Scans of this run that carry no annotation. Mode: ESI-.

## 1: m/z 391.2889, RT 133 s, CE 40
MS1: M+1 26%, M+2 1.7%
59.0125 [999], 331.2691 [33]

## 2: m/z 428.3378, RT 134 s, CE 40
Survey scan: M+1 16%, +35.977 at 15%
59.0128 [999], 160.7996 [253], 180.9561 [230], 222.8625 [303], 297.8291 [248], 301.7797 [266]

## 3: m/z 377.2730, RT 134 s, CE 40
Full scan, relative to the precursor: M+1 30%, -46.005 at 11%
139.0677 [634], 180.7783 [614], 258.7517 [672], 301.8078 [999], 314.2952 [655], 337.8664 [660]

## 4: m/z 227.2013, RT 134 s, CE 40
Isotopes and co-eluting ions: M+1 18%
59.0607 [37], 78.0523 [35], 153.8828 [38], 205.1047 [44], 227.2013 [999]

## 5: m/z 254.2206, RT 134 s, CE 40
54.4887 [107], 69.7600 [110], 74.7903 [100], 74.9361 [109], 133.0593 [110], 254.2209 [999]

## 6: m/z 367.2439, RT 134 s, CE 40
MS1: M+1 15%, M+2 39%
53.7557 [519], 55.4010 [547], 56.8372 [584], 59.5405 [573], 98.7781 [575], 110.8380 [557], 119.5648 [534], 180.6930 [606], 182.0210 [716], 301.7967 [999]

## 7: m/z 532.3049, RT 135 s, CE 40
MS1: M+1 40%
78.9580 [411], 143.9954 [235], 250.7470 [218], 276.8255 [215], 301.7944 [749], 307.2633 [999], 361.3826 [256], 405.8843 [214]

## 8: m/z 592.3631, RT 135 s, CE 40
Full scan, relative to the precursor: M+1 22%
99.0802 [252], 173.0809 [999], 301.7876 [480], 325.3975 [233], 514.7415 [225], 592.3622 [704]

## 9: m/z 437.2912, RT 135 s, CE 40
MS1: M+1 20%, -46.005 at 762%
50.9581 [160], 59.0125 [999], 68.9782 [210], 69.9310 [179], 86.8818 [185], 185.9319 [186], 301.7872 [298], 359.3517 [174]

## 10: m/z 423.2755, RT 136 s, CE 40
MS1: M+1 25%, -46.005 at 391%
57.9280 [932], 176.9096 [844], 301.8016 [966], 304.2552 [999]

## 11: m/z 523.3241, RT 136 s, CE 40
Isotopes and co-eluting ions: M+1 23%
51.8981 [148], 61.9872 [999], 77.0566 [131], 178.8347 [156], 301.7745 [166], 301.8097 [201], 303.9417 [143]

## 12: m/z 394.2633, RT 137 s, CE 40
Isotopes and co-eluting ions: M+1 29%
61.9869 [999], 94.0639 [185], 236.1767 [234], 301.7977 [412]

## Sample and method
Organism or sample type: Homo sapiens
Instrument: Thermo Q Exactive HF hybrid Orbitrap
Study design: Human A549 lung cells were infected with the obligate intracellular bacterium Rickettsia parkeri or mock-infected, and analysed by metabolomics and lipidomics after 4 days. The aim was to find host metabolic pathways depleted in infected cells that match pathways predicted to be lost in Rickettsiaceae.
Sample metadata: strain: A549; material: A549 cells; treatment: mock infection (DMEM only); time: 4 days
Data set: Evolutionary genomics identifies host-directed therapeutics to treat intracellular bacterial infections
